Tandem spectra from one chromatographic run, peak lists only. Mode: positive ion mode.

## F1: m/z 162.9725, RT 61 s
48.064: 15
97.012: 14
101.949: 36
106.999: 14
108.031: 16
114.950: 13
116.970: 16
117.998: 13
118.967: 13
119.974: 13
120.114: 18
125.989: 18
126.965: 12
126.999: 15
128.967: 15
130.011: 12
131.967: 14
134.938: 13
134.978: 23
135.042: 13
137.010: 14
138.011: 14
138.095: 15
141.065: 13
142.973: 13
146.997: 27
148.006: 15
152.984: 20
161.030: 15
161.071: 15
161.091: 13
162.974: 100

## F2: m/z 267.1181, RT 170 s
88.066: 3
94.994: 3
100.978: 3
105.071: 3
109.099: 3
140.078: 3
145.064: 3
147.012: 3
147.089: 3
149.058: 3
149.098: 4
153.067: 3
154.947: 3
161.096: 3
167.071: 3
176.037: 4
189.068: 3
191.146: 3
192.046: 3
195.121: 3
197.085: 3
207.019: 3
207.102: 3
209.078: 7
209.117: 4
211.207: 3
219.144: 3
221.048: 3
229.119: 3
233.121: 5
248.204: 3
249.113: 5
250.111: 3
251.207: 3
265.139: 15
267.121: 100

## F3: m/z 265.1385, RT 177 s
93.072: 7
117.072: 7
135.079: 8
137.095: 10
139.112: 7
145.047: 6
149.058: 10
153.072: 6
157.037: 7
157.101: 10
160.941: 6
163.076: 8
173.131: 9
176.090: 6
177.090: 15
183.137: 12
187.081: 6
187.103: 6
188.079: 7
189.093: 13
201.130: 6
206.123: 7
209.077: 12
210.092: 11
212.119: 7
218.076: 8
228.926: 6
231.138: 8
233.116: 100
234.117: 9
247.129: 10
249.111: 8
254.083: 6
263.126: 33
263.161: 10
265.142: 84

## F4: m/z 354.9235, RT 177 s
111.083: 9
134.919: 8
139.084: 7
142.081: 9
153.060: 9
159.086: 8
165.022: 10
168.063: 7
186.130: 8
190.178: 8
209.077: 7
211.817: 7
215.106: 8
216.061: 9
243.918: 8
262.102: 9
263.098: 7
271.860: 9
273.005: 13
274.011: 13
276.005: 12
279.033: 7
294.068: 8
299.210: 7
309.091: 7
332.085: 9
337.907: 15
339.242: 9
339.903: 35
340.901: 19
341.900: 16
341.945: 8
342.907: 10
352.836: 9
352.929: 96
354.925: 100

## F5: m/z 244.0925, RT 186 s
111.048: 11
119.086: 9
123.118: 11
126.057: 9
127.042: 9
137.092: 10
137.113: 8
139.016: 8
139.068: 9
162.976: 14
163.980: 8
164.974: 14
169.011: 8
171.121: 16
173.011: 8
179.103: 8
183.137: 9
184.111: 9
193.016: 9
196.114: 11
197.121: 9
199.181: 9
201.126: 8
203.144: 10
207.168: 9
215.147: 9
216.056: 10
226.218: 9
228.081: 8
229.173: 9
232.017: 13
234.046: 10
237.043: 9
241.111: 9
242.147: 9
244.096: 100

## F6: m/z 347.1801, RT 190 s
111.051: 11
129.068: 11
141.052: 10
144.061: 11
151.074: 14
165.059: 19
167.107: 10
169.099: 11
175.076: 10
176.082: 13
183.104: 13
184.118: 11
190.093: 9
212.232: 11
215.033: 10
218.127: 14
254.172: 10
256.103: 19
260.147: 26
262.149: 14
263.128: 15
264.100: 12
268.097: 10
269.130: 10
270.071: 26
271.080: 10
284.093: 30
298.044: 10
315.155: 27
317.175: 14
327.181: 12
329.168: 10
331.190: 27
345.175: 14
345.242: 10
347.185: 100

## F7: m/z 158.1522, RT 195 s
93.074: 5
95.085: 4
97.024: 5
101.000: 4
102.091: 24
103.094: 5
106.998: 5
111.043: 5
113.962: 5
115.975: 6
116.002: 8
116.064: 5
116.107: 5
116.977: 4
128.071: 6
131.091: 5
134.972: 4
135.115: 5
137.000: 4
137.047: 5
139.111: 5
140.062: 6
140.144: 4
140.980: 4
141.072: 5
153.133: 4
158.154: 100

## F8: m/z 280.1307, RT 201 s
122.099: 5
135.058: 5
137.101: 6
144.088: 5
146.099: 6
151.121: 5
168.082: 8
169.016: 11
170.118: 5
172.078: 8
186.098: 5
194.092: 5
196.111: 6
198.092: 9
201.090: 6
203.103: 5
204.137: 6
208.110: 5
210.092: 13
211.099: 8
217.192: 6
223.098: 8
223.146: 5
225.112: 6
226.098: 6
234.129: 9
236.091: 5
237.084: 6
237.112: 12
239.061: 5
250.118: 5
252.140: 24
254.042: 6
260.214: 8
278.184: 7
280.134: 100

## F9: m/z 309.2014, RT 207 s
91.053: 3
107.088: 3
108.885: 4
126.097: 3
133.109: 3
144.042: 3
144.076: 3
147.116: 3
149.095: 8
155.103: 3
161.101: 3
161.131: 3
165.117: 3
171.081: 3
171.098: 4
177.092: 3
177.124: 2
182.131: 3
197.118: 3
203.112: 3
207.034: 3
209.135: 3
229.013: 3
235.133: 3
235.159: 3
236.093: 3
271.126: 4
273.183: 3
281.132: 3
289.179: 3
289.218: 3
291.202: 4
293.215: 3
299.161: 3
307.188: 20
309.204: 100

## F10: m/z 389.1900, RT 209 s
117.030: 8
131.086: 7
149.021: 12
149.056: 8
151.037: 14
167.034: 7
167.066: 10
173.055: 8
175.073: 11
179.067: 7
187.071: 10
188.082: 13
190.098: 7
191.068: 100
192.072: 21
193.080: 8
199.076: 15
205.083: 29
207.098: 6
225.139: 7
231.100: 98
232.103: 18
245.115: 91
246.117: 13
285.145: 25
286.148: 7
287.150: 8
325.141: 17
329.165: 8
343.150: 56
344.154: 10
345.165: 8
352.663: 6
355.189: 7
387.135: 8
389.193: 32

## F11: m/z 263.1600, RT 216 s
99.081: 6
105.069: 4
127.050: 4
131.088: 4
132.079: 4
134.101: 4
145.100: 4
149.133: 4
151.075: 4
161.000: 4
163.008: 4
167.108: 4
170.029: 4
171.110: 4
172.119: 4
175.143: 5
177.087: 5
181.106: 4
185.132: 7
199.048: 5
199.150: 4
210.193: 4
217.154: 4
219.097: 7
220.102: 4
227.112: 7
229.115: 4
235.083: 4
243.070: 4
245.045: 4
245.200: 5
261.132: 49
261.180: 5
261.216: 4
261.246: 4
263.163: 100

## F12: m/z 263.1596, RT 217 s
121.103: 2
123.078: 2
129.074: 2
131.085: 4
141.091: 2
142.075: 2
145.066: 2
145.107: 2
155.085: 2
155.105: 2
158.001: 2
159.119: 3
161.098: 2
172.091: 2
173.095: 5
181.109: 2
185.143: 2
189.137: 3
193.115: 2
195.106: 2
201.161: 2
203.938: 2
212.153: 2
215.144: 4
219.023: 2
220.091: 2
221.116: 2
229.120: 2
231.078: 2
235.090: 2
245.155: 7
259.076: 2
261.131: 21
261.183: 2
261.245: 4
263.163: 100

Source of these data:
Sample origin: Cyanobacteria
MS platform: maXis
Preparation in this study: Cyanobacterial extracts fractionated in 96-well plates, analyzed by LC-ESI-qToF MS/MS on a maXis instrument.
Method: LC-ESI-qToF MS/MS, maXis
Project: Cyanobacteria
Repository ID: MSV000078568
